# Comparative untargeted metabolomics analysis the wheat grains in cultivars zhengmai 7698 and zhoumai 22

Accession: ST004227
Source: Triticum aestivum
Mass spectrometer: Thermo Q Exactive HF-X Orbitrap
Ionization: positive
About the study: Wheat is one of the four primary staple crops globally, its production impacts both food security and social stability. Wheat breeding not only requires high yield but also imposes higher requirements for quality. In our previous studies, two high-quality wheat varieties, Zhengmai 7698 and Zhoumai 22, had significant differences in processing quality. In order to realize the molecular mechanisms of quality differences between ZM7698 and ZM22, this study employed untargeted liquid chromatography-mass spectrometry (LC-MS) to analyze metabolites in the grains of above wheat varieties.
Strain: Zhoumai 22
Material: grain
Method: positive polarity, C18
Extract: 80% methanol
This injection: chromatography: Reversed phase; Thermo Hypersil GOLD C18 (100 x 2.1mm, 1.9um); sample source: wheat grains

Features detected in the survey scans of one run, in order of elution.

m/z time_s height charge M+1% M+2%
144.1019 85 8.5e7 1 8 3
136.0618 85 8.5e7 1 6 -
465.2080 85 5.0e7 1 23 4
332.1340 85 3.8e7 1 17 -
229.1546 86 4.4e8 1 12 1
308.0908 86 4.4e8 1 11 5
268.1041 86 8.3e7 1 10 -
241.1547 86 1.9e8 1 13 -
152.0568 86 7.3e7 1 5 -
113.0349 86 3.8e7 - - -
130.0864 86 3.3e7 1 7 -
277.2123 87 3.5e7 1 16 -
160.1332 88 4.0e8 1 9 -
622.2552 88 8.0e7 1 27 7
460.2023 88 7.9e7 1 20 5
360.1500 90 3.8e7 1 12 -
527.1581 91 3.2e8 1 21 5
365.1052 91 2.3e8 1 13 3
689.2109 91 5.1e7 1 30 8
522.2029 91 4.4e7 1 22 41
524.1500 91 3.5e7 2 40 -
443.1233 91 3.9e7 2 36 -
136.0757 93 3.6e7 1 9 -
182.0813 94 6.8e7 1 10 -
150.0584 94 4.0e7 1 6 -
146.0924 97 5.2e7 - - -
146.0924 104 8.6e7 - - -
272.0653 104 3.1e7 2 22 -
348.0703 107 3.6e7 - - -
689.2109 112 6.3e7 1 28 7
124.0394 113 7.1e7 1 7 -
465.2079 113 2.9e7 1 23 4
263.1715 114 3.7e7 1 10 -
146.0923 115 3.7e8 1 0 -
308.0907 120 3.7e8 1 11 5
150.0584 128 4.9e7 1 6 -
215.0163 134 8.2e7 1 7 1
160.1332 136 3.6e8 1 9 -
130.0500 142 4.1e7 1 6 -
332.1340 147 3.8e7 1 16 -
132.1020 166 3.7e7 - - -
118.0865 170 5.4e7 - - -
182.0814 173 5.1e7 1 10 -
136.0618 192 3.1e7 - - -
136.0618 196 3.4e7 - - -
118.0865 199 3.1e7 - - -
118.0865 201 3.2e7 - - -
132.1019 209 2.1e8 - - -
268.1039 209 1.4e8 1 12 -
136.0618 211 5.8e7 - - -
152.0567 276 4.8e7 - - -
163.9767 277 5.5e7 1 3 -
174.1490 283 3.4e7 1 9 -
437.1628 285 3.8e7 1 17 4
649.1941 286 3.9e8 1 28 7
644.2393 286 1.4e8 1 30 7
333.0835 286 6.2e7 2 30 -
267.0862 286 4.9e7 1 14 -
207.0653 286 3.7e7 1 12 -
679.2052 288 6.5e7 1 29 8
487.1420 288 6.5e7 1 21 5
130.1591 291 3.9e7 1 10 -
219.1275 291 3.6e7 1 9 4
374.1079 292 1.2e8 1 17 3
301.1258 294 6.0e7 1 13 2
127.0503 294 6.4e7 1 6 -
265.0795 294 6.0e7 1 10 -
118.0865 294 3.0e7 - - -
319.1000 295 3.5e7 1 11 3
149.0122 297 3.1e7 - - -
355.0998 299 4.2e7 1 16 3
116.9861 299 3.1e7 - - -
120.0808 300 8.1e8 1 10 -
166.0862 301 7.4e8 1 10 -
345.1305 301 6.6e7 1 16 -
474.1732 301 4.5e7 1 22 4
116.9862 301 3.1e7 1 3 -
404.1527 303 5.0e7 1 15 3
242.0999 304 2.2e8 1 10 1
220.1180 304 1.8e8 1 11 1
525.3074 305 9.6e7 1 32 6
146.0601 307 4.1e7 1 10 -
539.3225 308 2.9e8 1 34 6
273.1346 308 5.4e7 1 14 -
293.1608 308 4.6e7 1 14 5
291.1452 308 3.5e7 1 15 -
116.9861 308 2.9e7 - - -
323.1714 310 6.8e7 1 15 -
531.1686 310 5.5e7 1 22 5
528.1327 310 7.9e7 1 23 5
303.1452 310 5.0e7 1 15 -
164.0343 310 4.9e7 1 9 -
321.1558 310 3.9e7 1 14 3
229.1548 311 3.8e7 1 13 -
298.0969 311 4.3e7 1 11 5
337.1868 314 9.3e7 1 19 3
307.1764 314 9.1e7 1 18 -
188.0705 315 4.8e9 1 13 1
205.0972 315 2.1e9 1 13 1
146.0599 315 6.2e8 1 10 -
144.0807 315 5.3e8 1 11 1
118.0653 315 5.2e8 1 9 -
159.0917 315 2.5e8 1 10 -
170.0600 315 2.0e8 1 12 -
132.0808 315 1.7e8 1 12 -
143.0729 315 1.2e8 1 6 -
117.0575 315 1.1e8 1 14 3
227.0791 315 9.8e7 1 13 -
115.0544 315 8.6e7 1 10 -
130.0652 315 7.0e7 1 9 -
142.0651 315 6.8e7 1 10 11
160.0757 315 5.0e7 1 11 -
409.1868 315 4.5e7 1 19 -
515.1738 316 4.9e7 1 23 6
347.1313 317 9.0e7 1 16 3
369.1161 317 4.0e7 - - -
513.1580 318 4.8e7 1 24 -
335.1714 318 4.0e7 1 17 -
130.1591 318 3.6e7 1 8 -
305.1608 319 9.9e7 1 15 2
565.1552 319 3.3e8 1 29 7
587.1373 320 1.6e8 1 28 7
547.1448 320 3.1e7 1 29 -
468.2495 322 3.6e7 1 30 5
455.1161 323 1.4e8 1 19 4
185.0811 323 7.2e7 1 9 -
433.1343 323 3.6e7 1 21 -
635.1949 323 3.5e7 1 31 7
559.1790 323 3.5e7 1 30 -
249.1123 324 7.6e7 1 15 -
605.2206 324 6.7e7 1 31 6
347.1314 325 1.4e8 1 15 3
381.1522 325 3.4e7 1 18 -
409.1834 326 1.8e8 1 21 -
589.1895 326 4.3e7 1 30 10
317.1209 328 1.6e8 1 14 2
390.1161 328 5.6e7 1 18 -
439.1578 328 4.3e7 1 22 -
495.1844 328 3.3e7 1 25 -
463.1237 328 3.2e7 1 25 -
138.0550 329 4.4e7 1 8 -
689.2056 329 3.7e7 1 35 11
401.1596 329 3.0e7 1 26 -
375.1264 330 1.4e8 1 15 3
395.0952 330 6.4e7 1 17 -
411.2856 330 3.9e7 1 24 -
467.1528 330 5.2e7 1 23 -
413.3013 330 2.9e7 1 26 -
409.1108 331 8.4e7 1 20 -
617.1845 332 3.1e7 1 32 -
153.0547 333 6.2e7 1 9 -
177.0548 334 4.9e7 1 12 -
207.0654 336 1.2e8 1 12 -
473.1996 336 3.2e7 1 20 -
277.1048 336 2.9e7 1 15 -
415.2671 337 8.4e7 1 22 4
247.1307 337 4.5e7 1 14 -
307.1153 337 3.0e7 1 17 -
423.1627 339 4.3e7 1 21 -
208.1311 339 3.9e7 1 10 -
417.1545 339 3.0e7 1 23 -
431.2513 340 5.7e7 1 23 -
413.2514 340 3.5e7 1 24 -
409.2699 340 3.5e7 1 24 -
331.1364 341 7.3e7 1 15 -
393.2748 341 3.5e7 1 23 -
559.3092 342 4.0e7 1 28 -
183.0629 342 8.0e7 1 7 -
219.0993 342 5.0e7 1 12 -
169.1200 342 3.3e7 1 9 -
197.1175 343 3.0e7 1 13 -
249.1463 344 3.3e7 1 15 -
395.2906 349 3.0e7 1 24 -
211.0941 350 1.1e8 1 9 -
885.2422 350 4.7e7 1 46 13
419.2881 351 4.4e7 1 27 -
397.3060 351 3.6e7 1 24 -
173.0856 352 6.7e7 1 7 5
197.0786 352 6.7e7 1 9 -
227.1254 352 3.6e7 1 11 -
167.1043 353 6.4e7 1 9 -
217.0472 355 8.2e7 1 11 -
163.0390 355 5.0e7 1 10 -
185.1149 356 1.2e8 1 8 -
631.3299 356 8.8e7 1 33 7
397.2561 356 8.0e7 1 22 -
417.2716 356 5.7e7 1 23 -
433.2677 356 4.3e7 1 23 -
399.2717 356 1.4e8 1 22 3
629.3142 356 3.3e7 1 32 -
359.2691 356 3.2e7 1 22 -
545.3296 357 1.1e8 1 30 5
775.3716 357 4.1e7 1 35 14
543.3139 358 8.2e7 1 28 -
773.3565 358 4.0e7 1 37 -
149.0122 359 6.0e7 - - -
615.3349 362 8.3e7 1 33 7
236.1621 362 3.1e7 1 13 -
613.3193 363 5.3e7 1 32 -
529.3348 366 8.9e7 1 28 5
527.3190 366 7.7e7 1 29 -
268.1883 368 3.3e7 1 13 -
395.2403 369 4.6e7 1 22 -
203.1043 370 4.5e7 1 11 -
188.2009 371 2.4e8 1 12 1
427.2666 372 5.0e7 1 22 -
401.2875 372 3.5e7 1 22 -
423.3191 372 3.0e7 1 26 -
241.1410 373 3.4e7 1 13 -
227.1253 373 1.2e8 1 11 -
351.2140 373 7.1e7 1 20 2
149.0121 375 8.2e7 - - -
383.2764 376 2.5e8 1 22 3
381.2606 377 2.7e8 1 22 -
355.2453 377 5.2e7 1 19 -
149.0120 378 8.9e7 - - -
245.0784 379 8.1e7 1 14 -
144.1382 379 4.3e7 1 9 -
266.1726 379 4.3e7 1 14 -
377.2796 379 4.3e7 1 22 -
221.1148 380 4.2e7 1 12 -
439.3140 380 3.5e7 1 27 -
525.3031 380 3.3e7 1 28 -
245.1147 380 4.9e7 1 15 -
282.2038 380 4.3e7 1 15 -
417.2725 380 4.2e7 1 23 -
353.2294 381 1.3e8 1 20 2
401.2770 381 7.4e7 1 23 -
241.1772 381 4.0e7 1 14 -
395.2901 381 3.5e7 1 23 -
379.2950 382 2.2e8 1 23 3
361.2845 382 6.7e7 1 28 -
398.2407 383 1.2e9 1 23 3
376.2589 383 4.2e8 1 21 3
135.0803 383 1.4e8 1 11 -
393.2858 383 3.3e7 1 22 -
773.4925 383 4.9e7 1 49 12
784.4133 383 3.5e7 1 47 12
409.1613 384 3.4e9 1 25 4
387.1795 384 6.0e8 1 25 4
795.3340 384 1.9e8 1 48 15
471.1322 384 6.4e7 1 24 5
105.0701 384 3.6e7 1 14 -
406.1535 384 3.1e7 2 41 -
121.0649 384 3.0e7 1 10 -
404.2064 384 8.2e7 1 29 4
425.1355 386 1.8e8 1 26 6
379.2453 386 3.7e7 1 25 -
367.2816 386 3.2e7 1 25 -
365.2661 387 4.0e7 1 22 -
158.1539 388 3.6e7 1 9 -
149.0120 388 1.0e8 - - -
264.1933 389 6.7e7 1 15 -
531.2575 389 3.6e7 1 29 6
263.0561 390 5.5e7 - - -
395.2902 390 3.3e7 1 26 -
379.2951 393 2.6e8 1 23 3
401.2772 393 1.6e8 1 24 2
361.2847 393 7.5e7 1 22 -
335.1828 393 4.1e7 1 19 -
149.0121 394 1.1e8 - - -
403.2930 395 6.9e7 1 24 3
381.3110 395 6.5e7 1 24 3
333.1670 396 6.2e7 1 18 -
362.3261 397 7.8e7 1 23 3
183.0805 397 3.2e7 1 14 -
158.1539 397 3.0e7 1 10 -
274.2737 398 9.5e8 1 18 2
318.2998 398 3.0e8 1 21 2
259.0939 398 1.6e8 1 14 2
333.2033 398 1.2e8 1 19 2
296.2558 398 7.7e7 1 19 -
340.2820 398 5.2e7 1 19 -
163.0389 398 4.4e7 1 11 -
450.2900 399 5.0e7 1 33 6
335.2190 400 5.5e7 1 19 -
149.0120 401 1.2e8 - - -
331.1877 401 8.0e7 1 21 -
230.2478 402 5.3e7 1 16 -
464.3055 403 3.0e7 1 49 -
437.1926 404 3.1e9 1 28 5
415.2108 404 6.3e8 1 27 4
288.2893 404 3.5e8 1 19 2
453.1668 404 2.3e8 1 27 7
851.3966 404 1.8e8 1 54 16
119.0856 404 1.1e8 1 11 -
149.0960 404 1.1e8 1 13 -
432.2378 404 7.5e7 1 25 4
499.1633 404 5.7e7 1 30 5
409.1255 404 4.9e7 1 22 3
409.2557 405 8.6e7 1 24 3
426.3726 405 4.2e7 1 34 -
149.0120 408 1.2e8 - - -
381.3107 409 7.9e7 1 25 3
403.2928 409 4.8e7 1 23 -
244.2633 410 4.9e7 1 17 -
304.2843 410 3.2e7 1 17 -
478.3206 411 3.0e9 1 38 7
195.1016 411 4.4e7 1 11 -
409.1253 411 3.1e7 1 23 -
167.0702 411 3.0e7 1 12 -
239.1615 413 1.7e8 1 14 1
288.2893 414 2.8e8 1 19 2
411.2708 414 4.8e8 1 24 3
337.2343 415 2.7e8 1 21 2
359.2166 415 3.5e7 1 19 -
279.2317 415 3.5e7 1 19 -
304.2844 417 1.0e8 1 18 2
251.1253 417 6.1e7 1 14 -
172.1695 418 1.7e8 1 11 -
194.1517 418 6.2e7 1 12 -
428.3886 419 3.5e7 1 31 -
244.2635 419 3.1e7 1 17 -
149.0120 422 1.3e8 - - -
292.2246 424 3.4e7 1 18 -
337.0746 424 1.1e8 1 23 14
515.2623 427 3.0e8 1 32 6
335.2190 431 1.1e8 1 21 -
337.2345 432 2.7e8 1 20 2
359.2169 432 3.6e7 1 20 -
391.2453 432 5.7e7 1 23 -
149.0121 435 1.4e8 - - -
235.1693 435 6.2e7 1 16 -
338.2663 435 4.4e7 1 18 -
316.2246 436 6.4e7 1 19 -
316.3208 438 8.9e7 1 22 2
267.1565 441 1.5e8 1 14 1
334.2350 441 6.5e7 1 18 2
186.1853 441 4.8e7 1 12 -
316.2845 441 4.2e7 1 19 -
301.1406 448 6.3e8 1 19 2
441.2242 450 1.6e8 1 26 4
316.3208 450 3.9e7 1 22 -
300.2895 450 3.3e7 1 19 -
393.2606 450 1.5e8 1 24 3
289.1537 451 3.4e7 1 14 -
315.1928 451 3.2e7 1 18 -
391.2450 451 7.2e7 1 23 -
149.0120 452 1.4e8 - - -
320.2555 453 2.9e8 1 21 2
149.0232 453 5.1e7 1 8 -
277.2160 453 4.6e7 1 20 -
163.0389 453 4.5e7 1 11 -
280.2633 453 3.5e7 1 20 -
317.2084 453 1.2e8 1 20 2
281.1722 454 3.0e7 1 16 -
318.2998 458 1.3e8 1 20 3
340.2819 458 9.4e7 1 21 2
293.2085 458 5.9e7 1 16 -
149.0120 459 1.4e8 - - -
278.2477 460 4.5e7 1 18 -
336.2506 461 7.0e7 1 19 2
296.2583 462 4.8e7 1 21 -
411.0933 463 1.0e8 1 31 17
318.2399 463 7.0e8 1 21 -
325.2271 466 7.1e7 1 24 -
320.2556 466 2.4e8 1 20 2
200.2008 467 2.6e8 1 14 1
222.1827 467 1.3e8 1 14 1
116.9861 467 8.3e7 1 3 -
317.2083 468 2.1e8 1 21 2
369.2610 469 5.3e7 1 20 3
295.2248 469 4.7e7 1 18 2
149.0120 470 1.4e8 - - -
335.2190 471 3.2e7 1 18 -
279.2316 473 1.3e8 1 20 2
393.2607 473 7.4e7 1 22 -
319.2239 473 4.3e8 1 21 2
341.2061 473 8.6e7 1 19 -
324.2872 474 4.1e7 1 19 -
302.3051 474 3.5e7 1 19 4
395.2767 475 4.2e7 1 24 -
311.1259 477 2.1e8 1 13 4
425.2141 478 1.0e8 1 23 4
309.2034 478 9.2e7 1 18 2
293.2086 480 3.4e7 1 18 -
297.2035 481 6.4e7 1 15 -
699.3558 482 3.9e7 1 37 9
149.0120 485 1.4e8 1 4 -
248.1984 488 5.7e7 1 14 -
597.4122 488 3.3e7 1 39 8
295.2242 490 6.9e7 1 17 2
317.1147 491 3.0e7 1 20 -
320.2556 493 2.5e8 1 20 2
699.3557 493 1.3e8 1 36 9
395.2766 493 3.3e7 1 23 -
298.2140 497 4.7e7 1 20 -
346.2714 498 3.4e7 1 23 -
321.2396 500 4.1e8 1 21 2
319.2241 500 1.3e8 1 20 2
343.2218 500 8.7e7 1 20 2
377.3411 500 4.7e7 - - -
281.2474 500 3.3e7 1 19 -
337.2048 500 2.9e7 1 20 -
537.3031 501 5.8e7 1 31 7
348.2871 501 4.0e7 1 24 3
149.0120 505 1.3e8 - - -
540.3059 507 3.4e7 1 30 6
485.1123 508 6.5e7 1 41 26
498.2589 508 3.0e7 1 24 5
